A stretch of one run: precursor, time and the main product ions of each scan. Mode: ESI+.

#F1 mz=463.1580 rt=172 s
118.091 <1154>
222.161 <742>
270.119 <989>
285.054 <879>
287.125 <4258>
309.074 <769>
334.099 <961>
361.424 <797>
411.149 <934>
463.163 <10000>

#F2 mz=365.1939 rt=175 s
82.939 <605>
141.076 <605>
171.084 <746>
182.061 <2197>
219.096 <2500>
294.022 <685>
313.218 <2339>
317.191 <1411>
331.227 <2237>
365.191 <10000>

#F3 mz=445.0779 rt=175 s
136.072 <659>
175.147 <878>
182.061 <10000>
184.057 <998>
244.997 <619>
285.145 <619>
300.168 <918>
364.101 <638>
365.113 <3572>
367.118 <1018>

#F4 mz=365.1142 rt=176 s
99.982 <4750>
175.106 <3875>
182.072 <4002>
219.091 <4750>
245.119 <3625>
245.771 <4125>
301.159 <3751>
313.211 <4252>
331.231 <6128>
363.224 <10000>

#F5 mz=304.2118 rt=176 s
77.016 <595>
119.087 <436>
140.113 <397>
151.111 <463>
161.045 <1019>
163.113 <397>
184.077 <410>
241.049 <582>
246.133 <397>
304.212 <10000>

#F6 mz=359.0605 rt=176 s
109.045 <489>
163.076 <1387>
202.958 <489>
211.076 <568>
220.039 <449>
273.055 <859>
297.060 <1255>
298.071 <634>
315.083 <528>
359.059 <10000>

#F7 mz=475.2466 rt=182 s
144.098 <685>
164.038 <630>
199.091 <522>
229.157 <504>
242.941 <504>
253.141 <685>
302.132 <630>
346.200 <612>
460.084 <685>
475.251 <10000>

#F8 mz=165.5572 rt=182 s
84.957 <6533>
100.060 <4399>
116.041 <4534>
125.054 <7734>
125.985 <10000>
139.017 <4133>
143.995 <4534>
146.986 <4133>
155.052 <6133>
162.003 <5068>

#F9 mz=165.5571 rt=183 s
84.952 <5430>
105.030 <9429>
107.042 <8286>
125.056 <6001>
138.012 <5142>
138.069 <8569>
143.996 <5430>
147.032 <10000>
147.064 <6001>
155.054 <6001>

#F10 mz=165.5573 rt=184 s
84.962 <6597>
95.081 <4893>
97.963 <7236>
105.029 <7446>
125.985 <10000>
137.057 <9575>
139.054 <5957>
143.069 <8726>
146.996 <9360>
156.053 <7236>

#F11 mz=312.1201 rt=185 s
85.025 <2052>
86.027 <563>
121.096 <927>
122.100 <380>
149.059 <1600>
149.092 <800>
251.127 <1799>
252.131 <364>
310.200 <10000>
312.120 <6348>

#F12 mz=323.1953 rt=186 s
75.096 <672>
156.099 <698>
169.044 <723>
176.120 <827>
198.104 <698>
221.967 <723>
249.158 <775>
251.042 <1163>
321.188 <1033>
323.196 <10000>

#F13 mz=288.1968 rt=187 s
85.023 <1985>
132.013 <420>
201.052 <4465>
214.139 <432>
215.143 <1005>
225.178 <420>
235.059 <420>
271.198 <751>
272.199 <407>
288.199 <10000>

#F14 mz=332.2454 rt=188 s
149.058 <10000>
150.060 <2085>
151.103 <618>
195.078 <512>
221.097 <636>
231.064 <601>
265.967 <530>
295.143 <512>
330.112 <6680>
332.247 <1007>

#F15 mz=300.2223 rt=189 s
85.021 <4054>
139.109 <7839>
211.131 <4460>
241.121 <5812>
241.146 <10000>
252.016 <4188>
253.938 <5000>
261.964 <4866>
265.192 <5406>
269.109 <4866>

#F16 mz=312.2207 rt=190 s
85.024 <765>
86.029 <520>
105.036 <551>
121.086 <581>
149.058 <2294>
151.111 <673>
253.142 <1682>
254.146 <948>
310.200 <2371>
312.219 <10000>

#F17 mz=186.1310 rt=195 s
127.091 <1038>
135.113 <731>
145.101 <1788>
147.101 <692>
163.113 <10000>
164.114 <789>
165.110 <635>
178.984 <731>
181.124 <3635>
186.133 <1750>

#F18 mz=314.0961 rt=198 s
149.057 <4192>
150.061 <374>
153.123 <533>
157.045 <320>
166.033 <440>
255.110 <360>
255.158 <1324>
281.114 <765>
312.217 <329>
314.096 <10000>

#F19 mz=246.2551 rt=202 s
123.112 <10000>
142.935 <7272>
146.092 <7728>
151.147 <8178>
162.938 <7272>
170.993 <9089>
174.963 <10000>
194.087 <8178>
210.843 <9545>

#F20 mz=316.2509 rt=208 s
85.024 <1281>
105.027 <435>
137.130 <423>
149.057 <10000>
150.060 <2416>
234.901 <411>
255.037 <507>
273.223 <531>
274.030 <676>
316.252 <5024>

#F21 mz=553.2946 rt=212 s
130.083 <540>
169.104 <322>
268.157 <302>
319.226 <416>
322.226 <302>
331.191 <593>
336.988 <364>
384.083 <353>
431.156 <353>
553.294 <10000>

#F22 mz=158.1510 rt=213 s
102.078 <381>
106.981 <598>
115.957 <399>
128.947 <1196>
142.986 <435>
158.152 <10000>

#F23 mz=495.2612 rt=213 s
255.213 <983>
273.222 <2383>
301.217 <1317>
319.230 <10000>
320.236 <1283>
321.235 <600>
337.108 <617>
337.233 <567>
340.009 <750>
455.446 <533>

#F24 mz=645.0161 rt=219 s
143.042 <8712>
197.036 <8712>
507.791 <9680>
541.254 <8712>
545.425 <9032>
559.030 <8712>
564.353 <8712>
575.220 <8712>
589.182 <10000>
603.777 <9359>

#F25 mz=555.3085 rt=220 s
130.085 <408>
164.035 <298>
239.091 <398>
306.065 <289>
333.208 <1005>
339.251 <309>
451.027 <298>
459.983 <298>
514.060 <388>
555.311 <10000>

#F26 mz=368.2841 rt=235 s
157.015 <1022>
180.058 <1270>
248.991 <991>
288.015 <867>
304.189 <1207>
307.223 <991>
309.205 <898>
352.027 <1022>
366.140 <3530>
368.282 <10000>

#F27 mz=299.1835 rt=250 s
163.140 <620>
219.998 <477>
241.919 <620>
254.188 <811>
299.182 <10000>

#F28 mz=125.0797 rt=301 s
116.967 <942>
125.081 <10000>

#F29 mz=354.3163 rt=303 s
80.944 <925>
95.073 <1165>
109.099 <891>
118.107 <925>
131.086 <1644>
225.202 <891>
313.294 <3904>
331.302 <10000>
332.306 <2637>
349.318 <1472>

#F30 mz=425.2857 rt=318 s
96.917 <659>
149.052 <748>
239.237 <748>
260.985 <808>
295.151 <688>
365.134 <839>
390.969 <748>
409.287 <778>
423.163 <1048>
425.289 <10000>

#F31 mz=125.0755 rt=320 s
116.968 <2172>
125.078 <10000>

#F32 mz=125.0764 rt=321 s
115.959 <1300>
125.078 <10000>

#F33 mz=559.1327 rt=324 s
209.032 <254>
224.065 <465>
225.043 <296>
315.193 <550>
328.961 <254>
356.075 <486>
373.100 <518>
455.160 <275>
522.960 <264>
559.133 <10000>

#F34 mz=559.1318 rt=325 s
223.062 <554>
224.062 <320>
228.034 <227>
299.086 <204>
301.058 <274>
302.065 <245>
355.066 <204>
357.080 <227>
373.101 <618>
559.130 <10000>

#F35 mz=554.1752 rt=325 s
223.062 <5508>
299.066 <2396>
355.071 <6680>
356.071 <1577>
357.072 <1608>
371.103 <10000>
372.103 <2247>
373.099 <2233>
550.617 <1339>
551.623 <2426>

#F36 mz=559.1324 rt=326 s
173.074 <293>
226.043 <458>
242.858 <411>
300.064 <434>
338.107 <434>
357.069 <434>
360.769 <493>
372.123 <399>
375.079 <340>
559.129 <10000>

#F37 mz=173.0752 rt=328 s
131.929 <710>
133.927 <2249>
135.103 <621>
150.950 <621>
151.940 <828>
154.934 <1006>
154.964 <681>
173.077 <10000>

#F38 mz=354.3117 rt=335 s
117.068 <1121>
118.071 <897>
131.085 <1009>
295.293 <1323>
313.290 <3027>
314.295 <1592>
331.303 <10000>
332.306 <2399>
333.310 <1099>
349.317 <1121>

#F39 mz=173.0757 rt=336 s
130.056 <583>
130.924 <647>
149.936 <1554>
157.006 <550>
173.075 <10000>

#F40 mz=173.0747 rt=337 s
131.934 <767>
132.933 <432>
133.931 <1103>
173.076 <10000>

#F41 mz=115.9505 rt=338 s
74.933 <10000>
92.943 <9868>
93.951 <2800>
102.941 <6665>

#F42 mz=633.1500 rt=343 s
223.063 <632>
297.083 <367>
356.072 <739>
357.066 <683>
371.103 <942>
372.102 <655>
373.100 <1749>
374.100 <412>
448.118 <384>
633.149 <10000>

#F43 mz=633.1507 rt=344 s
297.079 <428>
299.072 <307>
355.070 <455>
356.069 <379>
357.061 <428>
361.028 <374>
371.096 <523>
372.107 <555>
448.125 <325>
633.151 <10000>

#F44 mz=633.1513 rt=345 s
337.101 <926>
372.107 <926>
373.100 <2142>
375.092 <793>
432.087 <1058>
447.135 <979>
448.122 <1243>
448.155 <1085>
498.853 <873>
633.151 <10000>

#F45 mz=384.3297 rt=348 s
187.057 <820>
316.777 <635>
338.336 <1323>
338.367 <926>
339.342 <1349>
355.149 <635>
374.191 <635>
378.930 <635>
382.341 <1058>
384.328 <10000>

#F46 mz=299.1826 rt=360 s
119.085 <578>
131.068 <925>
159.114 <693>
177.117 <925>
227.147 <1098>
230.010 <578>
233.897 <1127>
280.971 <809>
281.137 <607>
299.183 <10000>

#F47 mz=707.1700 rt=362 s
285.011 <628>
356.062 <654>
359.027 <714>
360.035 <628>
365.134 <714>
366.136 <620>
372.097 <852>
373.098 <1523>
374.099 <706>
707.168 <10000>

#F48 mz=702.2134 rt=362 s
223.065 <3457>
297.087 <2465>
299.062 <3281>
355.070 <6509>
359.032 <2712>
371.103 <10000>
372.104 <2659>
373.099 <2269>
429.088 <2500>
445.125 <4626>

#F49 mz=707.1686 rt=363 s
301.054 <415>
355.072 <1033>
357.071 <575>
371.104 <951>
372.102 <753>
373.099 <787>
374.095 <565>
447.119 <1376>
448.116 <497>
707.168 <10000>

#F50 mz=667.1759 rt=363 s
221.085 <2467>
239.094 <4539>
240.100 <2139>
355.068 <4080>
356.077 <2401>
359.027 <6577>
360.027 <2566>
429.088 <10000>
430.092 <6250>
431.089 <3848>

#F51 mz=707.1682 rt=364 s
298.090 <599>
355.071 <1528>
357.078 <739>
365.130 <586>
371.104 <790>
372.106 <1070>
373.099 <1427>
429.095 <714>
431.092 <879>
707.167 <10000>

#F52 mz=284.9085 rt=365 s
220.866 <1423>
233.896 <3850>
238.876 <2072>
243.883 <4109>
251.904 <2524>
259.906 <1198>
261.895 <10000>
262.896 <2427>
263.896 <2881>
279.903 <6245>

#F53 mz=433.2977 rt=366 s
177.112 <1172>
194.992 <2737>
197.015 <2443>
211.978 <912>
213.012 <1857>
282.893 <977>
283.081 <2019>
285.817 <880>
394.300 <912>
433.304 <10000>

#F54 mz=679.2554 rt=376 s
318.879 <806>
337.108 <3484>
365.136 <10000>
366.136 <2064>
384.140 <839>
442.288 <903>
607.378 <1259>
664.455 <839>
675.505 <968>
677.685 <968>

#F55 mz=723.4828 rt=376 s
495.285 <804>
496.270 <1010>
551.330 <3071>
552.341 <1588>
607.392 <4949>
608.389 <1814>
609.401 <928>
663.453 <10000>
664.457 <3960>
685.433 <2681>

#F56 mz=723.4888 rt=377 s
495.267 <982>
551.323 <2241>
552.330 <850>
607.392 <4028>
608.390 <1766>
609.397 <883>
663.456 <10000>
664.455 <2693>
665.459 <1270>
685.433 <2781>

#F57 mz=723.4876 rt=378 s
439.202 <1125>
495.271 <2327>
551.332 <2981>
552.328 <1298>
607.391 <3945>
608.389 <1613>
663.455 <10000>
664.456 <3767>
685.439 <2957>
686.441 <1549>

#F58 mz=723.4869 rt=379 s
439.201 <733>
495.266 <1161>
496.274 <592>
551.329 <1927>
607.393 <3108>
608.392 <1683>
663.452 <10000>
664.458 <4580>
665.466 <709>
685.438 <2761>

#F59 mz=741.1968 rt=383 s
239.092 <1918>
281.048 <3398>
299.063 <10000>
300.061 <1938>
355.072 <2135>
359.025 <2157>
415.038 <2527>
429.085 <2637>
503.108 <1765>
504.108 <2637>

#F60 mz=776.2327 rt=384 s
223.067 <2247>
299.061 <3843>
355.071 <9639>
356.070 <4082>
359.030 <2727>
371.103 <10000>
372.102 <3533>
373.096 <2949>
429.090 <3706>
445.119 <5659>

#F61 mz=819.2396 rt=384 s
223.062 <5645>
299.061 <4409>
300.062 <3145>
355.070 <9648>
371.102 <10000>
372.102 <4355>
373.099 <3601>
429.088 <3386>
445.122 <3333>
503.111 <3845>

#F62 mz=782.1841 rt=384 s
355.072 <3684>
357.067 <3650>
371.101 <3923>
372.106 <2628>
373.103 <2798>
374.103 <2456>
431.088 <2935>
446.121 <2286>
447.114 <3105>
782.182 <10000>

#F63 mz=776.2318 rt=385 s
223.063 <4529>
225.043 <2017>
299.062 <3413>
355.070 <7896>
359.029 <2876>
371.100 <10000>
372.107 <2810>
429.094 <2554>
445.123 <6182>
446.122 <2917>

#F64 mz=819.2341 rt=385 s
225.043 <2549>
281.047 <1814>
299.062 <3750>
355.062 <3333>
359.029 <2279>
371.105 <10000>
372.106 <1912>
429.086 <3088>
445.122 <3357>
503.113 <3308>

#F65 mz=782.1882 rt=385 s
124.085 <5065>
225.054 <3248>
337.119 <4093>
357.077 <2923>
372.105 <4353>
373.110 <3898>
445.117 <3378>
447.128 <6625>
663.460 <4223>
782.190 <10000>

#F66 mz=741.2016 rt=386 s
281.053 <2234>
299.062 <10000>
300.062 <4170>
355.072 <2788>
359.031 <3638>
429.086 <6704>
431.090 <2362>
433.305 <2297>
503.106 <7319>
504.108 <2788>

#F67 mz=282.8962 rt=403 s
133.079 <1175>
215.888 <1146>
220.868 <1204>
230.868 <1060>
233.896 <3208>
238.883 <1461>
240.868 <974>
243.885 <4500>
261.896 <10000>
279.909 <2493>

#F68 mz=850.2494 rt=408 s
299.062 <3560>
355.068 <6475>
356.073 <1681>
357.074 <2273>
359.033 <1664>
371.100 <10000>
372.103 <3064>
373.099 <2422>
429.089 <1697>
445.124 <3130>

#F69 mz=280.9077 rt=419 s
133.084 <4268>
177.113 <3764>
231.897 <3074>
234.897 <5689>
241.888 <2937>
252.908 <4680>
259.895 <6332>
261.893 <4680>
277.916 <4819>
279.093 <10000>

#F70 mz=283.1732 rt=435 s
215.890 <1818>
228.893 <989>
230.878 <1016>
233.901 <2700>
238.881 <3289>
243.886 <3503>
251.909 <1711>
261.896 <10000>
279.903 <2112>
280.910 <1042>

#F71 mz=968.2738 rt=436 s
297.084 <2192>
355.067 <8945>
356.069 <5415>
371.101 <9341>
372.105 <6055>
429.088 <10000>
430.089 <4846>
431.092 <2808>
445.118 <6382>
447.117 <2500>

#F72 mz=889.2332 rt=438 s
225.042 <2590>
239.095 <3887>
240.101 <1860>
299.061 <3354>
355.072 <8208>
356.074 <1794>
357.065 <1927>
359.041 <3787>
429.088 <10000>
430.096 <2260>

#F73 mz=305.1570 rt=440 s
193.880 <370>
194.868 <316>
232.870 <414>
234.895 <926>
252.904 <512>
259.905 <305>
280.895 <1002>
282.895 <479>
298.911 <730>
305.157 <10000>

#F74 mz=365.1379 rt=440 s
124.063 <773>
183.041 <673>
213.985 <773>
237.072 <623>
285.904 <673>
305.134 <648>
319.029 <648>
335.823 <673>
336.817 <598>
365.137 <10000>

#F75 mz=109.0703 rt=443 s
97.004 <600>
109.073 <10000>

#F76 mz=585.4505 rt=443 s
111.062 <1191>
158.983 <1107>
170.968 <1404>
190.909 <1234>
312.034 <1320>
483.174 <1064>
529.361 <1234>
559.028 <1064>
577.366 <1191>
585.450 <10000>

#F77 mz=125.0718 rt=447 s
84.049 <673>
84.938 <416>
97.064 <515>
102.951 <2060>
103.942 <396>
115.960 <10000>
116.943 <594>
116.966 <4831>
117.955 <1545>
122.018 <693>

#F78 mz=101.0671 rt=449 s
98.004 <1376>
101.067 <10000>

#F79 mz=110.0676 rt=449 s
88.001 <268>
97.005 <517>
106.013 <305>
110.067 <10000>

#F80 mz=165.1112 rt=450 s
84.059 <370>
108.060 <403>
121.061 <403>
123.085 <644>
124.045 <370>
124.082 <2271>
125.075 <870>
126.084 <370>
148.085 <2866>
165.111 <10000>

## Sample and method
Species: Homo sapiens
Instrument: maXis
Material: urine
Clinical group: healthy
Data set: DrugMetabolism
Tags: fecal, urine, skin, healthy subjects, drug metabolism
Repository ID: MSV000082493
